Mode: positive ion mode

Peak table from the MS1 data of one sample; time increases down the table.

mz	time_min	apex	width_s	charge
241.886	14.76	3.2e1	3	-
606.594	14.76	3.2e1	8	-
516.449	14.77	4.0e1	6	-
493.454	14.77	3.9e1	7	-
436.382	14.77	3.6e1	3	-
182.965	14.78	1.1e2	40	-
571.467	14.78	4.6e1	8	-
716.552	14.78	3.5e1	12	-
592.577	14.78	3.4e1	6	-
442.434	14.78	3.2e1	6	-
445.325	14.79	4.6e1	8	-
502.439	14.79	4.2e1	10	-
174.963	14.79	3.7e1	11	-
488.420	14.79	3.3e1	3	-
564.540	14.80	4.1e1	7	-
672.534	14.80	3.7e1	11	-
574.527	14.80	3.3e1	5	-
556.458	14.82	4.9e1	4	-
580.580	14.82	3.2e1	4	-
584.482	14.82	5.9e1	11	-
411.354	14.82	3.1e1	4	-
454.374	14.83	4.8e1	4	-
491.437	14.83	3.3e1	8	-
243.885	14.84	7.3e1	5	-
504.459	14.84	6.8e1	6	-
467.438	14.84	4.7e1	2	-
396.345	14.84	4.7e1	4	-
440.360	14.85	8.0e1	7	-
550.533	14.85	5.0e1	6	-
548.520	14.85	4.9e1	6	-
600.463	14.85	4.8e1	4	-
602.563	14.85	3.6e1	12	-
408.359	14.86	4.2e1	4	-
529.450	14.87	7.3e1	18	-
538.523	14.87	4.4e1	5	-
544.474	14.87	3.4e1	6	-
492.451	14.87	7.5e1	5	-
401.287	14.87	4.6e1	9	-
790.589	14.87	3.5e1	8	-
477.431	14.87	3.4e1	4	-
153.952	14.87	3.2e1	4	-
478.441	14.88	8.5e1	24	-
540.547	14.88	4.1e1	7	-
379.307	14.88	3.8e1	7	-
434.365	14.88	3.5e1	7	-
101.510	14.88	3.1e1	7	-
614.490	14.89	9.0e1	11	1
520.481	14.89	6.1e1	10	-
512.412	14.89	5.7e1	5	-
590.560	14.89	4.1e1	7	-
442.434	14.89	4.1e1	10	-
484.386	14.90	9.4e1	5	-
498.407	14.90	6.2e1	3	-
476.421	14.90	5.4e1	10	-
716.548	14.90	3.6e1	13	-
165.990	14.90	3.2e1	10	-
491.445	14.90	3.2e1	4	-
526.433	14.91	9.8e1	11	-
746.564	14.91	5.5e1	11	-
538.533	14.91	4.5e1	7	-
145.957	14.91	4.1e1	7	-
349.290	14.91	3.1e1	6	-
556.452	14.92	7.4e1	15	-
548.510	14.92	5.7e1	4	-
453.789	14.92	3.5e1	8	-
357.267	14.92	3.4e1	11	-
501.406	14.92	3.2e1	6	-
558.489	14.92	3.2e1	11	-
454.371	14.92	6.5e1	4	-
516.462	14.92	5.2e1	5	-
552.554	14.92	4.7e1	9	-
245.881	14.92	4.2e1	13	-
241.886	14.92	4.2e1	9	-
551.527	14.92	4.1e1	4	-
462.408	14.92	3.9e1	34	-
484.388	14.93	1.0e2	30	-
468.443	14.93	9.9e1	5	-
524.516	14.93	5.5e1	5	-
468.381	14.93	5.4e1	7	-
456.452	14.93	5.0e1	3	-
533.490	14.93	4.1e1	8	-
509.486	14.93	3.9e1	6	-
608.621	14.93	3.7e1	4	-
443.333	14.93	3.6e1	6	-
703.545	14.93	3.5e1	5	-
459.354	14.93	3.1e1	11	-
490.445	14.94	5.5e1	3	-
479.447	14.94	4.9e1	14	-
419.346	14.94	3.9e1	15	-
482.402	14.95	6.0e1	3	-
453.422	14.95	4.5e1	3	-
491.434	14.95	3.7e1	3	-
439.396	14.95	3.4e1	17	-
686.538	14.95	3.2e1	10	-
614.499	14.96	9.0e1	2	-
532.483	14.97	6.7e1	6	-
542.439	14.98	6.8e1	4	-
487.384	14.98	6.1e1	4	-
563.533	14.98	4.2e1	5	-
494.810	14.98	3.3e1	9	-
449.374	14.98	3.2e1	5	-
528.423	14.98	1.1e2	9	-
548.520	14.98	7.0e1	3	-
530.472	14.98	6.7e1	9	-
408.366	14.98	6.3e1	8	-
592.580	14.98	6.0e1	11	-
540.450	14.98	5.5e1	4	-
485.390	14.98	5.2e1	19	-
606.603	14.98	4.3e1	7	-
703.559	14.98	3.6e1	2	-
511.497	14.98	3.3e1	5	-
335.276	14.99	6.1e1	13	-
410.354	15.00	8.3e1	11	-
502.441	15.00	5.8e1	14	-
475.411	15.00	4.8e1	17	-
380.328	15.00	4.3e1	5	-
313.906	15.00	4.2e1	13	-
498.403	15.01	7.4e1	7	-
396.340	15.01	6.5e1	16	-
562.529	15.01	4.9e1	5	-
286.908	15.01	4.7e1	9	-
622.621	15.01	4.3e1	9	-
449.380	15.01	3.7e1	5	-
646.632	15.01	3.3e1	5	-
454.435	15.02	7.9e1	5	-
522.508	15.02	7.4e1	3	1
504.451	15.02	7.0e1	14	-
529.444	15.02	6.5e1	4	-
563.522	15.02	3.6e1	3	-
434.364	15.02	3.5e1	7	-
422.376	15.03	5.5e1	6	-
549.511	15.03	4.1e1	13	-
466.434	15.03	1.2e2	34	-
519.468	15.03	4.4e1	9	-
598.465	15.03	4.2e1	2	-
463.403	15.03	3.2e1	13	-
480.454	15.04	1.2e2	23	-
658.521	15.04	9.8e1	10	1
524.512	15.04	6.4e1	6	-
445.327	15.04	5.8e1	14	-
523.495	15.04	5.1e1	3	-
592.587	15.04	4.5e1	4	-
542.449	15.05	7.2e1	6	-
493.454	15.05	6.2e1	11	-
521.491	15.05	5.1e1	9	-
401.287	15.05	4.9e1	6	-
411.359	15.05	4.5e1	17	-
619.437	15.05	3.3e1	8	-
559.498	15.05	3.2e1	8	-
532.485	15.06	7.4e1	6	-
584.490	15.06	6.3e1	12	-
596.603	15.06	4.9e1	8	-
618.595	15.06	4.4e1	16	-
357.266	15.06	3.9e1	4	-
474.400	15.06	3.4e1	6	-
410.347	15.07	8.8e1	5	-
505.457	15.07	6.3e1	18	-
562.536	15.07	6.2e1	4	-
590.562	15.07	5.9e1	7	-
453.418	15.07	4.6e1	6	-
463.409	15.07	4.4e1	5	-
501.412	15.07	3.8e1	6	-
630.586	15.07	3.2e1	4	-
437.382	15.07	3.2e1	3	-
510.501	15.08	7.2e1	12	-
600.490	15.08	6.1e1	5	-
580.585	15.08	5.0e1	5	-
467.443	15.08	4.8e1	9	-
117.962	15.08	3.2e1	13	-
223.991	15.09	1.1e2	88	-
536.519	15.09	6.6e1	12	-
401.294	15.09	5.5e1	4	-
483.473	15.09	4.8e1	4	-
533.494	15.09	4.3e1	4	-
394.350	15.09	4.2e1	11	-
442.450	15.09	3.3e1	6	-
284.912	15.09	8.2e1	10	-
571.480	15.09	5.7e1	10	-
479.436	15.09	5.7e1	6	-
494.818	15.09	4.1e1	9	-
619.602	15.09	3.9e1	13	-
451.394	15.09	3.8e1	4	-
514.430	15.09	3.8e1	7	-
111.280	15.09	3.3e1	5	-
486.403	15.09	3.3e1	13	-
635.634	15.09	3.2e1	7	-
468.460	15.10	8.1e1	4	-
453.409	15.10	5.2e1	8	-
485.389	15.10	5.2e1	7	-
537.514	15.10	4.5e1	8	-
526.530	15.10	4.1e1	4	-
591.573	15.10	4.0e1	3	-
477.423	15.10	4.0e1	2	-
241.889	15.10	3.7e1	12	-
349.289	15.10	3.4e1	5	-
606.589	15.11	6.2e1	13	-
746.570	15.11	5.6e1	5	-
423.356	15.11	5.5e1	4	-
408.366	15.11	5.4e1	9	-
620.607	15.11	4.9e1	6	-
475.405	15.11	4.9e1	3	-
578.570	15.12	6.0e1	5	-
544.494	15.12	5.0e1	9	-
646.618	15.12	4.0e1	4	-
473.382	15.12	3.3e1	5	-
415.303	15.12	3.1e1	6	-
548.522	15.13	7.9e1	5	-
286.907	15.13	5.2e1	9	-
543.456	15.13	4.8e1	8	-
632.610	15.13	4.3e1	3	-
804.615	15.13	3.3e1	6	-
614.494	15.14	1.2e2	15	-
383.220	15.14	3.4e1	5	-
186.982	15.14	1.1e2	33	-
572.446	15.14	8.6e1	22	-
504.455	15.14	8.3e1	11	-
549.520	15.14	4.8e1	5	-
499.404	15.14	4.6e1	10	-
496.480	15.15	1.2e2	3	-
282.278	15.15	7.6e1	4	-
509.488	15.15	6.4e1	9	-
335.285	15.15	6.1e1	4	-
616.590	15.15	5.4e1	4	-
436.387	15.15	5.1e1	19	-
590.569	15.15	5.1e1	5	-
530.464	15.16	7.4e1	5	-
560.517	15.16	6.1e1	8	-
484.493	15.16	6.0e1	13	-
380.329	15.16	5.7e1	4	-
525.519	15.16	5.2e1	8	-
336.304	15.16	3.8e1	5	-
511.406	15.16	3.4e1	7	-
434.374	15.16	3.1e1	3	-
552.544	15.17	7.4e1	18	-
531.471	15.17	6.4e1	4	-
422.375	15.17	5.9e1	8	-
450.404	15.17	5.1e1	7	-
447.367	15.17	4.6e1	10	-
489.412	15.17	3.9e1	5	-
156.994	15.17	3.8e1	11	-
566.565	15.18	6.7e1	8	-
442.442	15.18	4.4e1	8	-
461.386	15.18	4.1e1	4	-
516.459	15.19	5.9e1	9	-
554.455	15.19	5.4e1	5	-
448.386	15.19	4.2e1	5	-
648.643	15.19	3.9e1	9	-
117.963	15.19	3.4e1	25	-
638.659	15.19	3.3e1	4	-
507.470	15.20	6.8e1	19	-
600.483	15.20	6.6e1	5	-
479.429	15.20	5.5e1	7	-
615.497	15.20	4.8e1	6	-
668.620	15.20	3.4e1	5	-
433.358	15.20	3.3e1	5	-
707.496	15.20	3.2e1	7	-
101.509	15.20	7.4e1	25	-
481.457	15.20	6.7e1	14	-
571.473	15.20	5.7e1	8	-
149.026	15.20	5.6e1	49	-
716.552	15.20	5.5e1	7	-
557.475	15.20	4.7e1	5	-
491.432	15.20	4.6e1	4	-
760.584	15.20	4.3e1	6	1
603.560	15.20	4.2e1	5	-
439.400	15.20	4.1e1	4	-
594.588	15.21	7.2e1	9	-
470.472	15.21	7.1e1	21	-
464.421	15.21	6.8e1	24	-
540.547	15.21	6.1e1	9	-
610.616	15.21	5.2e1	3	-
286.912	15.21	4.7e1	7	-
412.377	15.21	3.3e1	8	-
112.520	15.22	1.1e2	49	-
562.530	15.22	8.5e1	10	-
115.967	15.22	8.3e1	38	-
477.418	15.22	5.0e1	3	-
582.597	15.22	5.0e1	8	-
411.363	15.22	4.5e1	10	-
660.495	15.22	4.1e1	4	-
529.431	15.23	8.2e1	4	-
558.501	15.23	6.0e1	4	-
110.020	15.23	5.9e1	41	-
408.360	15.23	5.8e1	14	-
622.630	15.23	4.8e1	5	-
559.499	15.23	4.6e1	8	-
113.967	15.23	4.3e1	46	-
520.484	15.24	1.2e2	18	-
498.401	15.24	7.4e1	9	-
165.992	15.24	6.3e1	20	-
517.443	15.24	5.2e1	10	-
435.364	15.24	5.0e1	6	-
463.400	15.24	4.8e1	6	-
543.447	15.24	3.9e1	6	-
282.224	15.24	3.4e1	4	-
452.408	15.25	9.9e1	11	-
141.962	15.25	7.6e1	4	-
545.468	15.25	5.2e1	5	-
513.417	15.25	4.2e1	3	-
613.539	15.25	4.1e1	4	-
471.357	15.25	3.5e1	3	-
482.466	15.25	1.2e2	5	-
552.549	15.25	8.8e1	9	-
592.585	15.25	6.9e1	4	-
636.639	15.25	5.5e1	10	-
469.453	15.25	5.2e1	4	-
599.507	15.25	3.9e1	4	-
273.167	15.25	3.2e1	5	-
566.558	15.26	9.7e1	4	-
284.914	15.26	9.2e1	22	-
481.447	15.26	7.4e1	5	-
580.576	15.26	7.2e1	8	-
485.387	15.26	6.8e1	8	1
335.281	15.26	6.6e1	16	-
456.458	15.26	6.3e1	9	-
245.883	15.26	6.2e1	29	-
561.518	15.26	5.6e1	12	-
632.619	15.26	5.1e1	8	-
489.412	15.26	5.0e1	7	-
517.454	15.26	4.5e1	3	-
111.327	15.26	3.8e1	18	-
623.621	15.26	3.8e1	9	-
674.648	15.26	3.3e1	3	-
522.502	15.27	1.2e2	15	-
466.426	15.27	1.1e2	7	-
223.988	15.27	1.0e2	5	-
100.013	15.27	8.7e1	39	-
509.483	15.27	8.0e1	7	-
145.957	15.27	7.7e1	31	-
142.993	15.27	6.8e1	46	-
516.449	15.27	6.5e1	9	-
672.539	15.27	5.9e1	6	-
422.369	15.27	5.8e1	6	-
101.011	15.27	5.5e1	38	-
174.966	15.27	3.8e1	7	-
644.625	15.27	3.8e1	3	-
243.887	15.28	1.2e2	44	-
474.401	15.28	4.3e1	5	-
647.632	15.28	3.8e1	4	-
717.554	15.28	3.6e1	9	-
678.255	15.28	3.2e1	6	-
241.890	15.28	3.1e1	3	-
504.461	15.29	9.9e1	6	-
573.496	15.29	5.2e1	6	-
111.281	15.29	5.0e1	18	-
642.509	15.29	4.3e1	8	-
461.379	15.29	4.1e1	6	-
747.575	15.29	4.1e1	25	-
156.991	15.29	3.9e1	10	-
506.468	15.30	1.2e2	7	-
492.455	15.30	1.2e2	44	-
524.510	15.30	1.1e2	6	-
590.561	15.30	8.1e1	11	-
464.423	15.30	6.6e1	7	-
554.565	15.30	6.4e1	19	-
502.441	15.30	5.3e1	4	-
494.808	15.30	5.2e1	4	-
567.567	15.30	5.1e1	6	-
644.499	15.30	4.1e1	15	-
649.634	15.30	3.9e1	3	-
114.017	15.30	3.9e1	28	-
485.495	15.30	3.6e1	5	-
581.589	15.30	3.4e1	5	-
313.244	15.30	3.3e1	3	-
506.473	15.31	1.2e2	27	-
335.276	15.31	8.1e1	8	-
574.536	15.31	7.4e1	16	-
571.479	15.31	6.4e1	4	-
436.382	15.31	6.1e1	4	-
449.377	15.31	4.9e1	5	-
633.599	15.31	3.5e1	7	-
584.492	15.31	8.6e1	18	-
530.462	15.31	8.4e1	6	-
622.627	15.31	6.4e1	5	-
634.628	15.31	6.3e1	13	-
490.433	15.31	6.0e1	4	-
453.787	15.31	5.6e1	23	-
435.369	15.31	5.4e1	2	-
457.352	15.31	4.3e1	3	-
596.511	15.31	3.5e1	4	-
424.369	15.32	9.0e1	21	-
560.512	15.32	8.5e1	6	-
545.480	15.32	5.6e1	10	-
565.547	15.32	4.7e1	4	-
646.622	15.32	4.5e1	3	-
553.545	15.32	4.3e1	7	-
409.365	15.32	4.1e1	3	-
313.910	15.32	4.0e1	4	-
658.513	15.33	9.9e1	5	-
521.491	15.33	8.4e1	9	-
366.325	15.33	7.4e1	5	-
511.497	15.33	6.1e1	6	-
577.545	15.33	5.5e1	7	-
616.576	15.33	5.0e1	14	-
442.440	15.33	4.2e1	4	-
637.643	15.33	3.4e1	3	-
486.398	15.33	3.4e1	4	-
512.527	15.34	7.2e1	5	-
366.321	15.34	6.7e1	29	-
357.260	15.34	4.7e1	14	-
